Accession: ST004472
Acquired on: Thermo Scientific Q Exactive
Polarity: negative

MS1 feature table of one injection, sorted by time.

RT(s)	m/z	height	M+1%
801	200.054	7.9e5	-
801	197.058	2.5e5	-
801	123.902	1.9e5	-
801	85.029	1.3e5	-
801	316.140	1.3e5	-
801	116.035	1.3e5	-
802	145.050	4.9e5	-
802	302.045	4.3e5	-
802	100.040	3.4e5	-
802	203.023	2.9e5	-
802	86.024	2.0e5	-
802	207.080	1.7e5	-
802	302.124	1.5e5	-
802	359.124	1.2e5	-
802	287.124	1.2e5	-
804	115.040	7.2e5	6
804	118.011	6.9e5	-
804	118.093	6.6e5	6
804	231.098	6.0e5	-
804	202.072	5.8e5	22
804	308.098	3.6e5	20
804	132.868	3.5e5	-
804	273.052	2.8e5	-
804	259.056	2.7e5	-
804	135.030	2.4e5	-
804	148.991	2.4e5	-
804	202.026	2.4e5	-
804	134.865	1.8e5	-
804	116.928	1.8e5	-
804	311.108	1.5e5	-
804	173.045	1.2e5	-
805	166.034	1.3e5	-
806	288.109	5.2e5	15
806	171.066	1.3e5	-
806	204.051	1.2e5	-
806	136.991	1.1e5	-
808	170.045	6.2e5	7
808	100.077	1.5e5	-
808	286.101	1.2e5	-
809	250.992	2.4e5	-
809	286.123	2.0e5	-
809	195.077	1.5e5	-
809	296.951	1.3e5	-
809	251.052	1.2e5	-
810	256.082	7.6e5	9
810	130.998	3.0e5	-
810	138.970	2.6e5	-
810	74.005	2.0e5	-
810	410.563	1.5e5	-
810	187.976	1.5e5	-
810	156.027	1.5e5	-
811	74.045	3.4e5	-
811	367.056	3.3e5	-
811	260.057	3.1e5	-
811	336.050	2.9e5	-
811	103.040	2.1e5	-
811	216.036	1.1e5	-
812	71.013	4.8e5	-
812	174.040	3.5e5	-
812	231.062	2.1e5	-
812	189.088	1.2e5	-
812	193.065	1.2e5	-
812	324.050	1.2e5	-
814	555.977	8.6e5	28
814	236.987	6.2e5	-
814	347.102	6.1e5	12
814	177.040	3.8e5	-
814	471.081	2.5e5	-
814	459.085	2.3e5	-
814	664.116	2.2e5	31
814	290.124	1.8e5	33
814	258.072	1.6e5	-
814	261.073	1.5e5	-
814	260.070	1.5e5	-
814	167.011	1.4e5	-
814	286.050	1.3e5	-
814	565.090	1.2e5	-
814	148.071	1.1e5	-
815	74.044	4.1e5	-
815	249.055	3.9e5	-
815	145.117	3.8e5	-
815	166.082	3.6e5	-
815	438.082	2.6e5	-
815	279.034	2.6e5	-
815	808.117	2.5e5	-
815	227.064	1.8e5	-
815	101.072	1.7e5	-
815	96.969	1.7e5	-
815	235.991	1.4e5	-
815	376.135	1.3e5	-
815	122.067	1.1e5	-
817	92.975	3.0e5	-
817	635.142	2.9e5	28
817	337.057	2.7e5	-
817	383.114	2.6e5	-
817	611.143	2.3e5	-
817	229.011	1.6e5	-
817	125.035	1.3e5	-
817	205.071	1.3e5	-
817	109.040	1.1e5	-
818	72.993	6.2e5	-
818	275.022	4.6e5	-
818	164.071	4.2e5	-
818	262.093	3.6e5	-
818	394.135	3.2e5	-
818	382.099	2.8e5	-
818	245.046	2.6e5	-
818	145.119	2.3e5	-
818	280.013	1.6e5	-
818	166.084	1.6e5	-
818	131.046	1.6e5	-
818	268.049	1.4e5	-
818	274.025	1.1e5	-
818	114.964	1.1e5	-
818	160.007	1.1e5	-
820	328.058	9.0e5	14
820	308.992	6.5e5	-
820	193.035	5.4e5	-
820	104.001	5.1e5	-
820	563.178	4.6e5	25
820	168.027	4.3e5	-
820	267.072	2.9e5	-
820	254.078	2.7e5	-
820	196.045	2.3e5	-
820	102.023	2.3e5	-
820	127.989	2.2e5	-
820	455.097	2.0e5	-
820	920.240	1.8e5	-
820	105.032	1.6e5	-
820	118.013	1.6e5	-
820	364.118	1.5e5	-
820	228.099	1.5e5	-
820	210.088	1.4e5	-
820	198.052	1.4e5	-
822	305.910	6.2e5	-
822	521.131	5.5e5	23
822	288.066	5.2e5	-
822	147.043	5.0e5	-
822	130.051	3.6e5	-
822	315.080	2.2e5	-
822	228.049	2.0e5	-
822	293.099	2.0e5	-
822	186.038	1.7e5	-
822	228.036	1.3e5	-
822	475.111	1.2e5	-
822	260.088	1.1e5	-
823	146.103	8.4e5	-
823	72.993	5.4e5	-
823	403.148	5.0e5	-
823	129.067	4.9e5	-
823	276.108	3.6e5	-
823	766.107	3.4e5	32
823	106.039	2.1e5	-
823	218.103	2.1e5	-
823	128.082	1.2e5	-
823	102.089	1.2e5	-
823	155.046	1.1e5	-
825	104.002	4.9e5	-
825	491.085	3.5e5	-
825	289.044	3.5e5	-
825	361.137	3.2e5	-
825	331.055	3.0e5	-
825	292.072	2.6e5	-
825	651.115	2.4e5	-
825	336.050	2.3e5	-
825	563.122	1.9e5	-
825	88.988	1.8e5	-
825	118.093	1.6e5	-
825	114.019	1.5e5	-
825	245.114	1.4e5	-
825	115.043	1.2e5	-
825	272.053	1.1e5	-
827	184.001	8.8e5	-
827	244.022	6.1e5	-
827	105.989	2.6e5	-
827	318.096	1.3e5	-
827	326.999	1.3e5	-
827	148.043	1.2e5	-
827	211.012	1.2e5	-
828	414.093	6.9e5	-
828	281.978	6.0e5	-
828	157.050	3.6e5	-
828	142.051	3.5e5	-
828	135.040	1.6e5	-
828	478.087	1.6e5	-
828	131.981	1.1e5	-
830	304.115	8.1e5	15
830	198.017	7.7e5	-
830	302.533	5.3e5	-
830	104.069	5.1e5	-
830	203.067	2.7e5	-
830	295.994	2.4e5	-
830	180.077	2.4e5	-
830	353.077	2.3e5	-
830	217.058	2.3e5	-
830	258.038	2.1e5	-
830	305.543	1.8e5	-
830	401.528	1.8e5	-
830	136.088	1.7e5	-
830	247.093	1.6e5	-
